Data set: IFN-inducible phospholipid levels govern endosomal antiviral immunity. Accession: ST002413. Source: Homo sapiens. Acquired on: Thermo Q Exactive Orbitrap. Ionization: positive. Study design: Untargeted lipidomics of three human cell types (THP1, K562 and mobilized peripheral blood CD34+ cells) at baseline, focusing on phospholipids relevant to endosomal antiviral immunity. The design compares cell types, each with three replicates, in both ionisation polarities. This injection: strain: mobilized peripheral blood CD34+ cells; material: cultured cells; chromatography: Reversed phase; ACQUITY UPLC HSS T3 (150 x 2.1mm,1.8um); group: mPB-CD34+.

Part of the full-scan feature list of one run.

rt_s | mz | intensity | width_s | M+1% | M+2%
418 | 127.0869 | 6.8e3 | 5 | - | -
419 | 457.3501 | 7.5e4 | 9 | - | -
419 | 730.5676 | 3.4e4 | 5 | - | -
419 | 518.4055 | 2.7e4 | 7 | - | -
419 | 670.5108 | 1.8e4 | 4 | - | -
419 | 522.4731 | 1.5e4 | 11 | - | -
419 | 252.2281 | 7.9e3 | 11 | - | -
419 | 155.2084 | 7.8e3 | 50 | - | -
419 | 225.1486 | 7.0e3 | 40 | - | -
420 | 284.3312 | 3.9e4 | 40 | 25 | -
420 | 473.3239 | 1.1e4 | 9 | - | -
420 | 416.3730 | 9.1e3 | 9 | - | -
420 | 132.1468 | 8.8e3 | 42 | - | -
420 | 300.2898 | 4.0e4 | 5 | - | -
420 | 513.3876 | 3.5e4 | 4 | - | -
420 | 1008.7410 | 1.6e4 | 4 | - | -
420 | 192.1384 | 6.7e3 | 20 | - | -
422 | 446.2367 | 1.0e4 | 166 | - | -
422 | 427.3893 | 2.2e4 | 7 | - | -
422 | 141.1328 | 1.7e4 | 12 | - | -
422 | 297.2790 | 9.2e3 | 15 | - | -
422 | 478.1710 | 8.8e3 | 4 | - | -
424 | 686.5411 | 4.3e4 | 4 | 43 | -
424 | 491.3739 | 1.8e4 | 5 | - | -
424 | 301.2114 | 1.7e4 | 7 | - | -
424 | 548.4081 | 1.6e4 | 5 | 76 | -
424 | 488.3245 | 1.4e4 | 5 | - | -
424 | 169.1774 | 9.2e3 | 11 | - | -
424 | 221.2337 | 6.8e3 | 18 | - | -
424 | 170.1289 | 8.6e4 | 592 | - | -
424 | 524.3718 | 6.3e4 | 5 | - | -
424 | 964.7143 | 2.4e4 | 5 | - | -
424 | 626.4836 | 1.8e4 | 4 | - | -
424 | 235.2486 | 1.6e4 | 54 | - | -
424 | 425.2872 | 1.6e4 | 9 | - | -
424 | 249.2660 | 1.3e4 | 38 | - | -
424 | 403.3056 | 1.3e4 | 8 | - | -
424 | 214.2530 | 1.1e4 | 44 | - | -
424 | 164.9207 | 1.1e4 | 207 | - | -
424 | 249.2654 | 1.1e4 | 24 | - | -
424 | 450.9364 | 9.3e3 | 13 | - | -
424 | 332.2906 | 8.4e3 | 11 | - | -
424 | 163.1231 | 8.0e3 | 31 | - | -
424 | 225.1849 | 7.0e3 | 8 | - | -
424 | 216.0531 | 6.8e3 | 6 | - | -
425 | 132.1335 | 3.1e4 | 13 | - | -
425 | 185.1924 | 7.7e3 | 24 | - | -
425 | 169.1640 | 7.7e3 | 27 | - | -
425 | 150.1278 | 7.7e3 | 140 | - | -
426 | 408.3684 | 9.8e4 | 9 | 24 | -
426 | 413.3238 | 3.6e4 | 12 | - | -
426 | 391.3415 | 2.6e4 | 14 | - | -
426 | 478.4468 | 1.6e4 | 9 | - | -
426 | 187.1442 | 1.1e4 | 117 | - | -
426 | 299.2582 | 1.0e4 | 107 | - | -
426 | 216.1597 | 8.8e3 | 11 | - | -
426 | 234.2176 | 7.5e3 | 18 | - | -
426 | 612.9836 | 7.0e3 | 8 | - | -
426 | 237.1374 | 6.8e3 | 13 | - | -
427 | 449.3950 | 7.2e4 | 11 | 31 | -
427 | 416.3484 | 3.9e4 | 8 | 23 | -
427 | 330.3367 | 1.7e4 | 12 | - | -
427 | 920.6877 | 1.5e4 | 4 | 64 | -
427 | 200.1646 | 1.5e4 | 18 | - | -
427 | 469.3618 | 1.4e4 | 4 | - | -
427 | 490.3739 | 9.3e3 | 5 | - | -
427 | 375.2143 | 7.0e3 | 9 | - | -
427 | 214.1803 | 6.8e3 | 18 | - | -
428 | 178.1591 | 6.6e3 | 8 | - | -
429 | 642.5152 | 5.2e4 | 5 | 42 | -
429 | 582.4577 | 1.3e4 | 4 | - | -
429 | 298.3469 | 7.5e3 | 18 | - | -
429 | 288.2534 | 7.2e3 | 32 | - | -
429 | 141.1331 | 1.9e4 | 45 | - | -
429 | 447.3467 | 9.1e3 | 21 | - | -
429 | 305.3033 | 8.3e3 | 18 | - | -
431 | 155.1480 | 2.7e4 | 18 | - | -
431 | 132.1218 | 9.8e3 | 22 | - | -
431 | 182.1654 | 8.1e3 | 33 | - | -
431 | 295.2997 | 7.6e3 | 5 | - | -
431 | 134.0999 | 3.8e4 | 302 | - | -
431 | 876.6610 | 2.2e4 | 4 | - | -
431 | 595.2024 | 1.8e4 | 4 | - | -
431 | 156.1020 | 6.9e3 | 19 | - | -
431 | 252.2280 | 6.9e3 | 11 | - | -
433 | 482.3242 | 3.6e4 | 4 | 28 | -
433 | 132.1333 | 3.3e4 | 31 | - | -
433 | 554.1761 | 2.7e4 | 4 | - | -
433 | 371.1012 | 1.7e4 | 4 | - | -
433 | 493.3995 | 1.3e4 | 4 | - | -
433 | 457.3295 | 1.0e4 | 4 | - | -
433 | 169.1772 | 9.3e3 | 17 | - | -
433 | 598.4888 | 5.6e4 | 5 | 33 | -
433 | 270.2791 | 2.3e4 | 9 | - | -
433 | 417.3359 | 1.2e4 | 7 | - | -
433 | 127.0869 | 7.5e3 | 7 | - | -
434 | 354.3366 | 6.2e4 | 12 | 22 | -
434 | 376.3187 | 3.9e4 | 11 | 23 | -
434 | 769.5461 | 1.9e4 | 5 | - | -
434 | 441.4414 | 8.6e3 | 9 | - | -
434 | 232.1447 | 7.7e3 | 19 | - | -
434 | 311.2945 | 7.2e3 | 10 | - | -
435 | 405.3686 | 4.6e4 | 12 | 23 | -
435 | 336.3261 | 4.4e4 | 11 | 21 | -
435 | 832.6353 | 2.4e4 | 4 | - | -
435 | 369.2975 | 1.3e4 | 7 | - | -
435 | 538.4311 | 1.0e4 | 4 | - | -
435 | 127.1193 | 8.0e3 | 35 | - | -
435 | 242.2842 | 6.9e3 | 7 | - | -
435 | 196.1891 | 6.8e3 | 12 | - | -
436 | 364.3422 | 2.1e4 | 13 | - | -
436 | 168.1748 | 8.6e3 | 28 | - | -
437 | 747.5333 | 2.5e4 | 5 | 111 | -
437 | 235.2502 | 2.3e4 | 57 | - | -
437 | 197.2106 | 9.0e3 | 14 | - | -
437 | 235.2539 | 8.5e3 | 33 | - | -
437 | 302.9046 | 8.2e3 | 9 | - | -
437 | 292.8759 | 7.6e3 | 7 | - | -
437 | 285.2254 | 7.2e3 | 32 | - | -
438 | 788.6096 | 1.9e4 | 5 | - | -
438 | 551.3547 | 6.8e3 | 8 | - | -
440 | 554.4630 | 6.1e4 | 5 | 35 | -
440 | 725.5203 | 2.8e4 | 5 | 89 | -
440 | 239.2483 | 1.8e4 | 27 | - | -
440 | 253.2163 | 1.0e4 | 477 | - | -
440 | 237.1850 | 1.1e4 | 477 | - | -
440 | 494.4052 | 9.7e3 | 4 | - | -
440 | 181.0333 | 6.7e3 | 7 | - | -
442 | 703.5077 | 4.2e4 | 5 | 80 | -
442 | 313.2737 | 2.6e4 | 13 | - | -
442 | 347.3158 | 1.4e4 | 6 | - | -
442 | 137.1075 | 1.0e4 | 212 | - | -
442 | 183.1940 | 7.3e3 | 29 | - | -
442 | 305.3034 | 7.1e3 | 11 | - | -
442 | 168.1133 | 6.7e3 | 18 | - | -
442 | 353.2663 | 8.2e4 | 6 | 16 | -
442 | 331.2843 | 1.2e4 | 6 | - | -
442 | 369.2403 | 9.8e3 | 6 | - | -
442 | 490.3732 | 8.3e3 | 9 | - | -
442 | 429.2517 | 7.9e3 | 5 | - | -
442 | 189.1387 | 7.1e3 | 7 | - | -
442 | 466.9106 | 7.1e3 | 11 | - | -
442 | 223.2291 | 6.9e3 | 14 | - | -
444 | 282.2792 | 2.1e4 | 9 | - | -
444 | 349.2376 | 1.3e4 | 14 | - | -
444 | 169.1774 | 1.1e4 | 13 | - | -
444 | 197.2106 | 9.7e3 | 13 | - | -
444 | 200.2010 | 8.8e3 | 86 | - | -
444 | 681.4945 | 5.3e4 | 5 | 74 | -
444 | 744.5832 | 1.8e4 | 4 | - | -
444 | 225.1850 | 8.7e3 | 20 | - | -
444 | 314.2690 | 7.3e3 | 9 | - | -
444 | 210.1968 | 7.2e3 | 30 | - | -
444 | 206.9921 | 6.9e3 | 11 | - | -
445 | 510.4367 | 6.6e4 | 5 | 29 | -
445 | 515.3909 | 1.1e4 | 4 | - | -
445 | 325.2720 | 6.8e3 | 9 | - | -
446 | 140.1264 | 1.3e4 | 333 | - | -
446 | 286.2490 | 8.0e3 | 9 | - | -
446 | 223.1693 | 7.9e3 | 76 | - | -
446 | 363.9551 | 7.7e3 | 26 | - | -
447 | 430.3892 | 7.6e4 | 7 | 28 | -
447 | 659.4816 | 4.3e4 | 4 | 89 | -
447 | 155.1478 | 2.8e4 | 33 | - | -
447 | 385.3787 | 1.7e4 | 10 | - | -
447 | 700.5566 | 1.6e4 | 4 | - | -
447 | 227.2118 | 6.7e3 | 15 | - | -
448 | 332.2906 | 8.4e3 | 24 | - | -
448 | 185.2014 | 8.4e3 | 104 | - | -
448 | 266.2437 | 8.1e3 | 23 | - | -
449 | 141.0917 | 9.4e3 | 33 | - | -
449 | 637.4683 | 6.1e4 | 4 | 58 | -
449 | 374.3627 | 9.7e3 | 5 | - | -
451 | 460.3637 | 2.2e4 | 13 | - | -
451 | 193.1913 | 1.7e4 | 190 | - | -
451 | 465.3190 | 1.3e4 | 6 | - | -
451 | 425.3258 | 1.3e4 | 11 | - | -
451 | 303.2895 | 7.2e3 | 4 | - | -
451 | 466.4104 | 3.7e4 | 6 | 27 | -
451 | 501.3905 | 1.3e4 | 11 | - | -
451 | 716.5288 | 9.9e3 | 4 | - | -
451 | 372.3193 | 9.5e3 | 32 | - | -
451 | 136.0873 | 7.1e3 | 18 | - | -
451 | 167.0341 | 6.9e3 | 28 | - | -
453 | 615.4553 | 5.0e4 | 5 | 71 | -
453 | 132.1334 | 3.6e4 | 12 | - | -
453 | 393.2978 | 2.3e4 | 7 | - | -
453 | 141.1329 | 2.2e4 | 22 | - | -
453 | 471.3659 | 1.6e4 | 5 | - | -
453 | 656.5307 | 1.5e4 | 4 | - | -
453 | 830.6196 | 1.4e4 | 4 | - | -
453 | 435.3794 | 6.6e3 | 7 | - | -
453 | 1212.8744 | 6.6e3 | 4 | - | -
453 | 413.3628 | 1.8e4 | 4 | - | -
453 | 256.2271 | 1.0e4 | 4 | - | -
453 | 164.1436 | 8.0e3 | 16 | - | -
454 | 636.4583 | 8.2e3 | 5 | - | -
454 | 311.2946 | 7.8e3 | 22 | - | -
455 | 593.4420 | 6.2e4 | 5 | 65 | -
455 | 308.2948 | 1.7e4 | 5 | - | -
